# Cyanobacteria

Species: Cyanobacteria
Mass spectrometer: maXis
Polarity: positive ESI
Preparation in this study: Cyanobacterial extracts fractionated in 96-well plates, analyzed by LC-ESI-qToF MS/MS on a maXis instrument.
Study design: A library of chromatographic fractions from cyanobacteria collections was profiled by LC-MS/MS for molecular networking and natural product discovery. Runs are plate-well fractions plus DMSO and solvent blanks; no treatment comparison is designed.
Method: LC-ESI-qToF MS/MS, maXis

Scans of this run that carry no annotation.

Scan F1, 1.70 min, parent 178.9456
mass/charge | I(rel)
---: | ---:
101.0018 | 999
100.0748 | 223
134.9619 | 122
135.9449 | 85
138.9973 | 79
102.0019 | 70
146.0011 | 67
97.9952 | 64
162.9708 | 63
114.9459 | 61
131.9964 | 61
176.9641 | 59
102.9942 | 55
122.9439 | 55
177.0727 | 55
119.9696 | 53

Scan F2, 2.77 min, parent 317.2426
mass/charge | I(rel)
---: | ---:
317.2414 | 999
204.1585 | 378
140.1075 | 136
205.1604 | 93
186.1447 | 79
162.9722 | 74
299.2277 | 62
169.1178 | 55
315.2313 | 54
105.0656 | 49
214.1425 | 47
123.0761 | 40
255.0329 | 35
79.9306 | 34
155.0496 | 34
140.9822 | 33
174.9993 | 33
257.1319 | 33
299.1559 | 33
218.9728 | 32
233.1407 | 32
186.1514 | 32

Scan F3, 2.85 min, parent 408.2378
mass/charge | I(rel)
---: | ---:
408.2349 | 999
100.1102 | 172
237.0690 | 110
114.1269 | 95
101.1155 | 93
313.1241 | 93
219.1177 | 89
138.0252 | 88
262.1871 | 88
373.1257 | 88
236.9250 | 84
210.1237 | 83
175.9541 | 81
150.1206 | 79
289.2498 | 79
334.1068 | 79
135.0437 | 77
219.7693 | 77
405.1833 | 77
406.7177 | 77
352.0555 | 76
155.0872 | 74

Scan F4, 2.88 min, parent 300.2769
mass/charge | I(rel)
---: | ---:
300.2767 | 999
169.1190 | 448
298.2384 | 379
220.1037 | 252
209.1456 | 148
241.0738 | 129
171.1264 | 126
263.0320 | 124
170.1429 | 120
142.0764 | 115
140.1612 | 111
184.1346 | 106
163.0007 | 104
100.1147 | 100
169.0504 | 100
284.1506 | 97
257.2422 | 95
263.7297 | 95
111.0760 | 93
119.0837 | 93
137.0564 | 93
205.8913 | 93

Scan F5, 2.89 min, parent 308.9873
mass/charge | I(rel)
---: | ---:
308.9875 | 999
214.0710 | 231
182.0823 | 129
215.0797 | 117
183.0841 | 95
269.9951 | 88
109.1025 | 85
217.0511 | 68
163.1126 | 67
224.1547 | 65
181.0752 | 62
131.0444 | 54
273.1537 | 53
105.0699 | 51
158.0907 | 51
114.1244 | 50
237.9890 | 50
216.0758 | 49
232.1029 | 49
294.2811 | 48
307.2348 | 46
268.0689 | 44

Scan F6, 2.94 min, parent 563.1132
mass/charge | I(rel)
---: | ---:
563.1138 | 999
434.1230 | 516
436.1180 | 140
376.0898 | 118
378.0746 | 77
264.0344 | 75
193.0815 | 73
275.1708 | 55
555.7869 | 52
393.0541 | 51
461.0604 | 49
431.6624 | 49
449.4500 | 48
173.0252 | 45
365.0688 | 45
406.6533 | 45
415.2190 | 45
336.1909 | 44
519.1239 | 44
554.2161 | 43
200.1262 | 42
319.2289 | 42

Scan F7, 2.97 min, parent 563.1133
mass/charge | I(rel)
---: | ---:
563.1118 | 999
434.1207 | 415
264.0311 | 154
435.1208 | 118
436.1220 | 90
100.1089 | 81
561.2869 | 81
376.0800 | 77
379.0019 | 69
217.0394 | 61
472.1696 | 61
345.1246 | 60
236.0524 | 58
334.0815 | 58
265.0241 | 56
294.9233 | 56
323.1095 | 56
282.1243 | 55
480.5056 | 55
200.0388 | 54
533.7215 | 54
392.1180 | 52

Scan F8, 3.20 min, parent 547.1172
mass/charge | I(rel)
---: | ---:
547.1196 | 999
418.1312 | 317
545.2971 | 219
248.0344 | 170
228.1597 | 156
206.0257 | 155
377.0365 | 138
377.0127 | 134
544.3392 | 118
545.3463 | 114
380.1518 | 112
124.0787 | 108
152.0558 | 104
300.0833 | 102
237.0873 | 100
240.0724 | 100
403.7245 | 100
253.0096 | 98
534.6788 | 98
225.1154 | 96
362.8513 | 94
466.2419 | 94

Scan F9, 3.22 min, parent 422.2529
mass/charge | I(rel)
---: | ---:
422.2536 | 999
114.1260 | 201
115.1301 | 41
214.0473 | 30
308.1812 | 29
121.0675 | 27
131.0468 | 27
287.1616 | 26
210.1426 | 26
223.0596 | 26
324.7290 | 26
220.9422 | 25
125.1073 | 25
344.6555 | 25
194.1156 | 24
229.1921 | 24
335.6511 | 24
183.1171 | 23
332.3228 | 23
239.0925 | 23
363.6670 | 23
235.1391 | 23

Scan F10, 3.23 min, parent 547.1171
mass/charge | I(rel)
---: | ---:
547.1164 | 999
418.1289 | 247
503.1212 | 153
306.1988 | 105
331.1591 | 98
545.2692 | 98
545.2950 | 85
471.2130 | 83
528.3511 | 73
382.9239 | 69
492.2213 | 64
329.1356 | 60
343.1570 | 60
406.0836 | 60
475.0982 | 60
248.0604 | 59
504.1206 | 59
437.0150 | 58
376.1170 | 56
392.1038 | 56
147.0757 | 55
301.1463 | 55

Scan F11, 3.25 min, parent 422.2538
mass/charge | I(rel)
---: | ---:
422.2525 | 999
114.1269 | 259
323.2027 | 39
376.1573 | 39
289.1819 | 29
253.0823 | 28
354.1122 | 26
316.0646 | 25
210.0014 | 23
320.1434 | 23
325.1450 | 23
160.1331 | 22
199.1531 | 22
209.1024 | 22
285.1446 | 22
220.1794 | 21
377.2643 | 21
213.1106 | 21
221.1078 | 21
255.0111 | 21
263.0930 | 21
121.0686 | 20

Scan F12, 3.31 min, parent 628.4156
mass/charge | I(rel)
---: | ---:
328.1746 | 999
329.1767 | 320
156.1358 | 104
301.2494 | 103
173.0811 | 92
300.1836 | 51
301.1800 | 51
302.2484 | 44
330.1804 | 43

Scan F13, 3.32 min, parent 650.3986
mass/charge | I(rel)
---: | ---:
650.3993 | 999
241.0674 | 482
368.1671 | 333
210.1485 | 189
495.2657 | 107
369.1740 | 88
242.0715 | 56
496.2758 | 41
232.1327 | 40
381.2040 | 39
328.1827 | 34
201.0722 | 32
211.1504 | 28
510.4167 | 20
564.3839 | 20
240.0418 | 19
355.2522 | 19

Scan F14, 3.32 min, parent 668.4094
mass/charge | I(rel)
---: | ---:
668.4089 | 999
259.0764 | 336
210.1457 | 332
386.1780 | 303
387.1859 | 97
368.1711 | 81
232.1312 | 78
495.2675 | 77
241.0660 | 76
650.4099 | 75
513.2853 | 71
159.0287 | 67
211.1555 | 62
347.1830 | 60
242.0711 | 48
651.4081 | 48
381.3755 | 46
666.3455 | 46
369.1714 | 45
666.7574 | 42
666.3686 | 42
381.2084 | 40

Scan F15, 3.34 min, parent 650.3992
mass/charge | I(rel)
---: | ---:
650.3981 | 999
241.0676 | 340
368.1655 | 239
210.1468 | 180
369.1711 | 81
495.2677 | 79
211.1512 | 43
242.0709 | 42
232.1291 | 37
496.2658 | 32
201.0759 | 24
141.0144 | 23
100.1099 | 21
156.1380 | 19
182.1564 | 18
370.1721 | 17
157.1413 | 17
281.1941 | 16
243.0714 | 16
377.2448 | 14

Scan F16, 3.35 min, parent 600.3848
mass/charge | I(rel)
---: | ---:
301.2481 | 999
156.1378 | 773
302.2514 | 388
300.1439 | 273
100.1098 | 157
272.1502 | 120
168.1363 | 116
183.1614 | 113
146.1192 | 70
157.1382 | 69
302.1482 | 60
400.1654 | 52
273.1440 | 48
428.2470 | 48
427.2428 | 47
354.0452 | 44
464.8850 | 44
466.9773 | 44
97.0987 | 43
101.1124 | 43
306.1755 | 43
120.0961 | 42

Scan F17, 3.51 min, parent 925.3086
mass/charge | I(rel)
---: | ---:
923.3070 | 999
922.0123 | 597
925.3069 | 551
100.1122 | 298
923.4821 | 175
140.0575 | 163
923.0055 | 126
185.9586 | 103
581.2266 | 103
463.5423 | 90
856.1706 | 83
882.4544 | 83
542.1463 | 81
186.0455 | 80
560.6721 | 80
228.0063 | 78
252.1491 | 78
355.1654 | 78
408.2038 | 78
492.3358 | 78
874.6023 | 78
327.1579 | 76

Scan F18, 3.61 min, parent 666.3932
mass/charge | I(rel)
---: | ---:
666.3947 | 999
257.0583 | 493
210.1474 | 410
384.1578 | 272
385.1635 | 153
664.3983 | 149
397.2003 | 147
395.1007 | 130
258.0655 | 125
425.0999 | 119
334.2776 | 115
369.1683 | 115
605.7803 | 115
321.0344 | 113
229.0712 | 111
433.0653 | 111
439.7721 | 108
96.0310 | 104
301.0633 | 102
383.1700 | 100
313.1169 | 98
663.4006 | 98

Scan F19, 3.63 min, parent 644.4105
mass/charge | I(rel)
---: | ---:
344.1701 | 999
210.1468 | 340
345.1771 | 266
301.2483 | 217
239.0536 | 206
343.1790 | 202
366.1461 | 187
156.1367 | 162
341.1975 | 159
171.0620 | 149
302.2519 | 149
232.1303 | 145
376.1652 | 130
203.1106 | 123
276.1158 | 121
548.2952 | 117
153.0503 | 113
212.1529 | 111
135.0968 | 106
143.0722 | 106
154.9979 | 102
478.8625 | 100

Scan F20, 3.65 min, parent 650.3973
mass/charge | I(rel)
---: | ---:
648.3821 | 999
650.3964 | 989
210.1465 | 288
239.0533 | 252
366.1454 | 186
241.0648 | 160
182.1504 | 90
368.1662 | 80
156.1361 | 78
326.1535 | 76
243.0865 | 67
211.1495 | 63
424.2675 | 63
367.1621 | 59
369.1793 | 58
493.2774 | 58
241.0913 | 56
350.1541 | 56
495.2647 | 55
343.2197 | 53
496.2795 | 53
211.0036 | 52

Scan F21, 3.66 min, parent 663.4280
mass/charge | I(rel)
---: | ---:
257.0626 | 999
210.1486 | 815
366.1522 | 483
384.1613 | 460
254.1032 | 400
663.4299 | 376
395.2354 | 340
591.7349 | 280
168.1013 | 252
377.2370 | 248
382.1920 | 240
333.2560 | 204
523.7404 | 196
305.1767 | 192
512.2587 | 188
207.0899 | 180
233.1048 | 180
250.1463 | 180
281.1259 | 176
251.9375 | 172
402.9771 | 172
239.0528 | 168

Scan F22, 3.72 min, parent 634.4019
mass/charge | I(rel)
---: | ---:
634.4042 | 999
632.3835 | 374
352.1699 | 319
210.1497 | 278
225.0717 | 166
226.9533 | 154
595.1036 | 138
631.0651 | 99
532.3585 | 95
430.9071 | 93
468.1058 | 93
223.0553 | 90
466.1019 | 87
506.7593 | 86
597.0880 | 79
185.0808 | 77
418.2267 | 77
158.9708 | 74
353.2150 | 73
232.1414 | 71
458.2069 | 71
184.0425 | 70

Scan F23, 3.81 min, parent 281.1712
mass/charge | I(rel)
---: | ---:
207.0970 | 999
281.1712 | 628
235.1308 | 356
279.1892 | 285
121.0629 | 242
166.0970 | 193
194.1324 | 120
279.1086 | 97
222.1276 | 96
208.1015 | 91
165.0783 | 82
204.9641 | 82
213.0582 | 82
263.1612 | 82
223.1307 | 76
261.2144 | 74
180.1154 | 73
227.9701 | 73
199.0856 | 69
253.9251 | 69
177.1652 | 68
223.1679 | 68

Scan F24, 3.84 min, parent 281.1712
mass/charge | I(rel)
---: | ---:
207.0968 | 999
281.1721 | 573
235.1308 | 358
121.0607 | 354
166.0958 | 205
208.0959 | 145
264.1649 | 142
263.1562 | 123
279.1922 | 111
161.1357 | 110
146.1091 | 91
247.0821 | 89
237.0134 | 86
279.0901 | 86
195.1023 | 84
149.0930 | 82
279.1234 | 82
142.0739 | 80
205.1521 | 80
221.1223 | 80
107.0148 | 79
167.0634 | 79

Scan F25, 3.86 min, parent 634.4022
mass/charge | I(rel)
---: | ---:
634.4029 | 999
632.3850 | 341
225.0713 | 241
210.1470 | 165
332.1487 | 95
352.1722 | 85
479.3767 | 83
582.6819 | 83
275.1312 | 82
453.1752 | 80
154.0750 | 79
260.0836 | 77
597.0850 | 77
302.0900 | 74
599.4191 | 74
394.1424 | 73
437.1977 | 73
234.8859 | 70
251.0348 | 70
453.2260 | 70
254.1380 | 68
354.1574 | 67

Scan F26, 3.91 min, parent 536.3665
mass/charge | I(rel)
---: | ---:
536.3657 | 999
141.0504 | 108
254.1349 | 72
251.1439 | 72
381.2398 | 72
250.1386 | 68
168.0962 | 64
268.1512 | 52
534.3062 | 38
472.5161 | 34
227.0788 | 33
284.0032 | 33
154.1044 | 32
263.1742 | 32
381.0139 | 32
413.3556 | 32
298.1420 | 31
307.0781 | 30
334.0559 | 30
164.1158 | 29
186.1479 | 29
226.9558 | 29

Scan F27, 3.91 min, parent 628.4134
mass/charge | I(rel)
---: | ---:
328.1750 | 999
210.1493 | 390
156.1373 | 264
301.2472 | 252
329.1790 | 233
326.1605 | 224
100.1104 | 175
327.1618 | 94
173.0796 | 86
625.3900 | 78
101.1153 | 68
437.2034 | 68
471.1629 | 67
238.9513 | 65
258.8973 | 64
548.9154 | 63
302.2513 | 61
202.0767 | 60
300.1730 | 60
368.1902 | 60
236.0404 | 59
537.0518 | 59

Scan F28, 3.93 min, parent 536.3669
mass/charge | I(rel)
---: | ---:
536.3658 | 999
141.0504 | 102
254.1354 | 94
250.1412 | 78
236.1252 | 63
168.0991 | 53
381.2364 | 41
268.1524 | 38
269.1491 | 28
214.1436 | 26
436.3080 | 25
228.1561 | 25
196.0943 | 24
142.0542 | 24
200.1665 | 23
156.1346 | 23
382.2329 | 23
344.1165 | 21
452.8959 | 21
189.1371 | 21
127.0398 | 19
467.2915 | 19

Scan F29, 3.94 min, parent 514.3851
mass/charge | I(rel)
---: | ---:
228.1590 | 999
214.1406 | 884
100.1106 | 245
301.2449 | 173
229.1625 | 138
200.1632 | 136
156.1351 | 121
215.1469 | 121
142.1226 | 120
437.1931 | 110
186.1482 | 109
287.2324 | 98
481.2615 | 71
259.0512 | 70
356.0442 | 70
449.8175 | 70
461.9630 | 70
482.2226 | 67
225.0409 | 65
288.9352 | 65
258.8879 | 62
280.2591 | 62

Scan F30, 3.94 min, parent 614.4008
mass/charge | I(rel)
---: | ---:
314.1599 | 999
312.1799 | 399
315.1594 | 330
301.2485 | 192
156.1366 | 187
100.1115 | 123
210.1475 | 123
286.1665 | 111
312.1364 | 106
313.1829 | 103
326.1596 | 86
302.2478 | 63
316.1598 | 63
159.0654 | 61
139.0044 | 55
99.0108 | 54
284.1443 | 54
152.0117 | 52
200.1640 | 52
171.0729 | 51
326.2086 | 50
285.1584 | 49
